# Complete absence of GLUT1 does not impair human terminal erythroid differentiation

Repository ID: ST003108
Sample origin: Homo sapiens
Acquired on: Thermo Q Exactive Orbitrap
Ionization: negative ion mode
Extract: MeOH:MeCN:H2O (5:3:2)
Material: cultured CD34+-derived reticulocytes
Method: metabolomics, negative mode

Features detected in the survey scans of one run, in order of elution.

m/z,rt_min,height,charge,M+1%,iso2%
305.1972,0.36,1.4e3,-,-,-
172.8886,0.36,1.3e3,-,-,-
118.9254,0.37,6.0e3,-,-,-
132.9219,0.37,4.4e3,-,-,-
96.0075,0.37,1.7e3,-,-,-
113.0706,0.37,1.5e3,-,-,-
198.9648,0.37,1.3e3,-,-,-
134.9717,0.38,7.1e3,-,-,-
152.8854,0.38,3.5e3,-,-,-
88.0024,0.38,1.7e3,-,-,-
206.8500,0.38,1.4e3,-,-,-
84.9891,0.39,2.5e4,-,-,-
114.9326,0.39,1.6e4,-,-,-
150.8883,0.39,9.8e3,-,-,-
117.0029,0.39,2.8e3,-,-,-
99.0071,0.39,2.3e3,-,-,-
126.9036,0.39,1.6e3,-,-,-
387.0972,0.39,1.4e3,-,-,-
272.9005,0.39,1.3e3,-,-,-
158.8919,0.40,7.3e3,-,-,-
137.8905,0.40,5.6e3,-,-,-
160.9754,0.40,3.3e3,-,-,-
241.1804,0.40,1.3e3,-,-,-
168.9719,0.41,2.0e3,-,-,-
132.9803,0.41,1.9e3,-,-,-
160.9378,0.41,1.7e3,-,-,-
118.9502,0.41,1.3e3,-,-,-
276.9082,0.41,1.3e3,-,-,-
87.0184,0.42,1.9e3,-,-,-
312.8624,0.42,1.4e3,-,-,-
153.0908,0.42,1.4e3,-,-,-
125.0230,0.42,1.4e3,-,-,-
206.9491,0.42,1.4e3,-,-,-
96.9205,0.42,1.3e3,-,-,-
68.0125,0.42,4.3e3,-,-,-
351.2027,0.42,1.7e3,-,-,-
804.1063,0.42,1.5e3,-,-,-
92.9997,0.42,1.4e3,-,-,-
104.9523,0.43,4.4e3,-,-,-
805.1047,0.43,1.3e3,-,-,-
100.9636,0.43,1.3e3,-,-,-
144.9221,0.44,2.0e3,-,-,-
99.0071,0.44,1.8e3,-,-,-
74.9922,0.44,1.7e3,-,-,-
346.0555,0.44,1.5e3,-,-,-
134.0234,0.44,1.5e3,-,-,-
149.0595,0.44,1.4e3,-,-,-
581.1398,0.45,1.9e3,-,-,-
377.0037,0.45,1.4e3,-,-,-
118.9253,0.46,5.7e3,-,-,-
507.1210,0.46,4.0e3,-,-,-
140.9845,0.46,2.0e3,-,-,-
272.8831,0.46,1.9e3,-,-,-
173.9938,0.46,1.8e3,-,-,-
123.0549,0.46,1.5e3,-,-,-
216.0542,0.46,1.3e3,-,-,-
189.0063,0.46,1.3e3,-,-,-
158.9773,0.47,1.2e4,-,-,-
174.9550,0.47,7.1e3,-,-,-
99.9241,0.47,4.5e3,-,-,-
132.9220,0.47,2.7e3,-,-,-
300.9528,0.47,1.7e3,-,-,-
314.8854,0.47,1.5e3,-,-,-
817.1571,0.47,1.4e3,-,-,-
193.0861,0.47,1.4e3,-,-,-
400.8675,0.47,1.3e3,-,-,-
144.0734,0.48,1.3e3,-,-,-
158.8918,0.48,6.4e3,-,-,-
224.0317,0.48,1.9e3,-,-,-
177.8589,0.48,1.9e3,-,-,-
685.0959,0.50,4.8e4,-,-,-
629.9857,0.50,1.9e4,-,-,-
216.8530,0.50,1.6e4,-,-,-
358.0179,0.50,1.5e4,-,-,-
308.9153,0.50,7.7e3,-,-,-
388.0373,0.50,7.1e3,-,-,-
217.8531,0.50,3.9e3,-,-,-
601.0085,0.51,1.4e4,-,-,-
592.0193,0.51,1.2e4,-,-,-
647.1298,0.51,1.2e4,-,-,-
625.1477,0.51,1.0e4,-,-,-
326.0599,0.51,9.2e3,-,-,-
449.1049,0.51,7.9e3,-,-,-
929.0742,0.51,7.6e3,-,-,-
922.0777,0.51,7.2e3,-,-,-
444.0687,0.51,6.2e3,-,-,-
311.0497,0.51,4.4e3,-,-,-
141.0906,0.51,2.9e3,-,-,-
271.0568,0.51,6.1e4,-,-,-
128.5258,0.51,5.5e4,-,-,-
682.0398,0.51,2.8e4,-,-,-
346.8663,0.51,2.0e4,-,-,-
137.5311,0.51,2.0e4,-,-,-
438.0818,0.51,2.0e4,-,-,-
849.0391,0.51,1.7e4,-,-,-
596.0861,0.51,1.7e4,-,-,-
78.9562,0.51,1.5e4,-,-,-
688.0465,0.51,1.2e4,-,-,-
324.9179,0.51,9.6e3,-,-,-
480.0925,0.51,7.7e3,-,-,-
